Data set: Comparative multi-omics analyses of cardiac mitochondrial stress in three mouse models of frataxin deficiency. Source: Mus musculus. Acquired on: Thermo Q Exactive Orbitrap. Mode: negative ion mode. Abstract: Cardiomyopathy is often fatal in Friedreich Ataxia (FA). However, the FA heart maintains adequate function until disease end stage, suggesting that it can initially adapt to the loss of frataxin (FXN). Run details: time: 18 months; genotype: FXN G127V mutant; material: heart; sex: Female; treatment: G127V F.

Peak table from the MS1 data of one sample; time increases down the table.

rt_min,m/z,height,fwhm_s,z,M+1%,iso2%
11.70,89.003,2.6e4,18,-,-,-
11.70,92.034,1.8e4,15,-,-,-
11.72,110.008,1.0e5,236,-,-,-
11.72,123.902,9.9e4,115,-,-,-
11.72,141.019,5.5e4,36,-,-,-
11.72,162.056,2.5e4,22,-,-,-
11.72,109.000,1.9e4,18,-,-,-
11.74,231.955,1.1e5,15,-,-,-
11.74,289.026,9.3e4,11,-,-,-
11.74,115.921,8.6e4,15,-,-,-
11.74,265.067,7.7e4,11,-,-,-
11.74,642.119,6.8e4,9,-,-,-
11.74,167.046,5.7e4,412,-,-,-
11.74,131.823,3.9e4,15,-,-,-
11.74,132.239,3.4e4,11,-,-,-
11.74,279.027,3.3e4,15,-,-,-
11.74,247.971,2.2e4,12,-,-,-
11.74,420.074,2.0e4,9,-,-,-
11.74,140.071,1.8e4,19,-,-,-
11.76,442.069,1.3e5,11,1,20,-
11.76,636.198,1.1e5,15,1,34,-
11.76,110.985,7.4e4,16,-,-,-
11.76,143.976,7.3e4,15,-,-,-
11.76,479.093,5.5e4,12,-,-,-
11.76,501.075,4.7e4,15,-,-,-
11.76,230.007,4.4e4,14,-,-,-
11.76,661.127,3.7e4,12,-,-,-
11.76,303.014,3.2e4,11,-,-,-
11.76,444.045,3.0e4,6,-,-,-
11.76,275.032,3.0e4,9,-,-,-
11.76,185.118,2.8e4,51,-,-,-
11.76,163.051,2.2e4,49,-,-,-
11.76,181.050,1.9e4,32,-,-,-
11.78,132.069,1.5e5,10,-,-,-
11.78,231.062,1.1e5,14,-,-,-
11.78,436.052,1.1e5,10,-,-,-
11.78,132.040,7.0e4,15,-,-,-
11.78,214.021,5.0e4,15,-,-,-
11.78,251.989,4.9e4,15,-,-,-
11.78,303.023,4.4e4,11,-,-,-
11.78,458.033,3.7e4,10,-,-,-
11.78,461.096,2.9e4,10,-,-,-
11.78,181.062,2.7e4,57,-,-,-
11.78,202.987,2.5e4,61,-,-,-
11.78,112.047,2.3e4,48,-,-,-
11.78,117.075,2.3e4,52,-,-,-
11.78,343.118,2.1e4,9,-,-,-
11.78,321.130,1.9e4,8,-,-,-
11.78,145.040,1.9e4,16,-,-,-
11.78,138.039,1.6e4,6,-,-,-
11.78,119.030,1.5e4,7,-,-,-
11.80,131.989,1.4e5,16,-,-,-
11.80,173.045,4.2e4,32,-,-,-
11.80,89.007,3.7e4,59,-,-,-
11.80,380.086,3.5e4,9,-,-,-
11.80,154.025,3.3e4,18,-,-,-
11.80,464.051,3.2e4,9,-,-,-
11.80,324.996,3.0e4,8,-,-,-
11.80,269.088,2.9e4,25,-,-,-
11.80,169.025,1.9e4,18,-,-,-
11.83,503.161,3.9e4,20,-,-,-
11.83,94.980,3.9e4,36,-,-,-
11.83,132.016,3.1e4,12,-,-,-
11.83,125.900,3.1e4,49,-,-,-
11.83,159.102,2.6e4,57,-,-,-
11.83,217.083,2.0e4,11,-,-,-
11.83,118.005,1.7e4,11,-,-,-
11.83,175.047,1.7e4,6,-,-,-
11.85,214.033,1.4e5,17,-,-,-
11.85,127.999,9.0e4,67,-,-,-
11.85,309.032,8.0e4,14,-,-,-
11.85,134.894,7.8e4,21,-,-,-
11.85,229.998,6.7e4,19,-,-,-
11.85,261.072,6.6e4,11,-,-,-
11.85,563.182,5.1e4,22,-,-,-
11.85,331.013,3.5e4,8,-,-,-
11.85,217.007,3.4e4,13,-,-,-
11.85,112.055,2.0e4,16,-,-,-
11.85,110.001,1.9e4,20,-,-,-
11.85,168.005,1.7e4,9,-,-,-
11.87,308.099,1.1e5,10,-,-,-
11.87,162.041,6.8e4,13,-,-,-
11.87,273.038,4.5e4,11,-,-,-
11.87,150.001,4.0e4,64,-,-,-
11.87,189.989,2.8e4,13,-,-,-
11.87,243.062,2.7e4,16,-,-,-
11.87,468.129,2.1e4,9,-,-,-
11.87,109.008,1.7e4,16,-,-,-
11.89,247.049,1.4e5,14,-,-,-
11.89,116.928,7.4e4,15,-,-,-
11.89,194.906,7.3e4,14,-,-,-
11.89,236.015,5.6e4,8,-,-,-
11.89,230.022,4.8e4,15,-,-,-
11.89,136.891,2.5e4,19,-,-,-
11.89,242.052,2.4e4,5,-,-,-
11.89,104.043,2.0e4,21,-,-,-
11.91,225.061,1.4e5,18,-,-,-
11.91,326.026,1.4e5,5,-,-,-
11.91,217.030,6.5e4,9,-,-,-
11.91,174.992,5.5e4,65,-,-,-
11.91,382.101,4.6e4,6,-,-,-
11.91,278.981,2.8e4,6,-,-,-
11.91,540.052,2.5e4,8,-,-,-
11.91,263.035,2.5e4,43,-,-,-
11.91,149.988,2.3e4,10,-,-,-
11.91,116.972,2.2e4,38,-,-,-
11.91,284.267,1.6e4,11,-,-,-
11.93,78.959,1.3e5,5,-,-,-
11.93,248.983,1.3e5,6,-,-,-
11.93,260.089,7.5e4,13,-,-,-
11.93,357.104,5.2e4,11,-,-,-
11.93,480.112,4.5e4,5,-,-,-
11.93,212.962,3.8e4,6,-,-,-
11.93,139.999,2.9e4,57,-,-,-
11.93,121.040,2.7e4,44,-,-,-
11.93,283.060,2.0e4,11,-,-,-
11.95,478.090,8.9e4,13,-,-,-
11.95,318.059,6.0e4,6,-,-,-
11.95,261.001,5.3e4,14,-,-,-
11.95,328.995,5.2e4,18,-,-,-
11.95,351.069,4.9e4,8,-,-,-
11.95,675.174,4.6e4,8,-,-,-
11.95,614.123,3.5e4,9,-,-,-
11.95,376.065,3.1e4,5,-,-,-
11.95,333.059,3.0e4,5,-,-,-
11.95,150.042,2.6e4,36,-,-,-
11.95,335.012,2.3e4,5,-,-,-
11.95,168.066,2.0e4,42,-,-,-
11.95,182.009,1.9e4,13,-,-,-
11.95,127.076,1.7e4,18,-,-,-
11.95,250.145,1.5e4,10,-,-,-
11.95,180.041,1.5e4,8,-,-,-
11.97,258.038,1.4e5,14,-,-,-
11.97,300.049,8.5e4,23,-,-,-
11.97,271.931,6.6e4,15,-,-,-
11.97,372.070,4.4e4,7,-,-,-
11.97,558.997,4.3e4,10,-,-,-
11.97,274.141,2.3e4,11,-,-,-
11.97,122.976,2.0e4,24,-,-,-
11.97,191.035,1.9e4,13,-,-,-
11.97,137.003,1.7e4,11,-,-,-
11.99,71.014,8.8e4,39,-,-,-
11.99,268.983,8.3e4,18,-,-,-
11.99,432.102,4.2e4,11,-,-,-
11.99,296.021,4.0e4,19,-,-,-
11.99,731.010,3.3e4,10,-,-,-
11.99,157.014,3.2e4,16,-,-,-
11.99,486.043,2.7e4,16,-,-,-
11.99,217.119,2.7e4,11,-,-,-
11.99,529.117,2.2e4,7,-,-,-
11.99,144.045,2.0e4,35,-,-,-
12.01,171.065,1.1e5,5,-,-,-
12.01,518.069,8.7e4,15,-,-,-
12.01,472.062,5.4e4,9,-,-,-
12.01,281.045,5.2e4,13,-,-,-
12.01,234.002,4.0e4,16,-,-,-
12.01,268.937,3.9e4,14,-,-,-
12.01,430.051,3.7e4,9,-,-,-
12.01,268.974,2.9e4,12,-,-,-
12.01,595.020,2.4e4,10,-,-,-
12.01,148.015,2.4e4,53,-,-,-
12.01,313.018,2.1e4,9,-,-,-
12.01,317.027,1.8e4,11,-,-,-
12.01,143.021,1.8e4,15,-,-,-
12.01,327.114,1.6e4,17,-,-,-
12.04,347.038,1.6e5,12,-,-,-
12.04,709.029,1.1e5,12,-,-,-
12.04,366.965,8.4e4,12,-,-,-
12.04,390.044,7.0e4,15,-,-,-
12.04,384.976,6.1e4,12,-,-,-
12.04,168.030,5.3e4,353,-,-,-
12.04,506.021,4.9e4,14,-,-,-
12.04,656.051,3.9e4,9,-,-,-
12.04,85.757,3.7e4,11,-,-,-
12.04,351.006,2.9e4,7,-,-,-
12.04,165.055,2.0e4,33,-,-,-
12.04,148.023,1.7e4,14,-,-,-
12.06,538.978,8.9e4,10,-,-,-
12.06,179.045,5.6e4,365,-,-,-
12.06,334.007,5.2e4,15,-,-,-
12.06,468.032,3.3e4,14,-,-,-
12.06,310.994,3.3e4,10,-,-,-
12.06,222.015,3.1e4,25,-,-,-
12.06,179.997,2.9e4,14,-,-,-
12.06,123.045,2.6e4,91,-,-,-
12.06,678.033,2.6e4,10,-,-,-
12.06,133.041,2.5e4,61,-,-,-
12.06,425.063,2.3e4,12,-,-,-
12.06,475.062,2.3e4,6,-,-,-
12.08,250.973,4.5e4,17,-,-,-
12.08,573.038,2.5e4,6,-,-,-
12.08,252.997,2.4e4,11,-,-,-
12.08,114.002,2.4e4,14,-,-,-
12.08,342.856,2.2e4,6,-,-,-
12.08,281.031,2.1e4,7,-,-,-
12.08,199.134,2.0e4,10,-,-,-
12.08,154.993,2.0e4,28,-,-,-
12.08,440.987,1.9e4,11,-,-,-
12.10,620.126,5.8e4,11,-,-,-
12.10,131.054,2.8e4,57,-,-,-
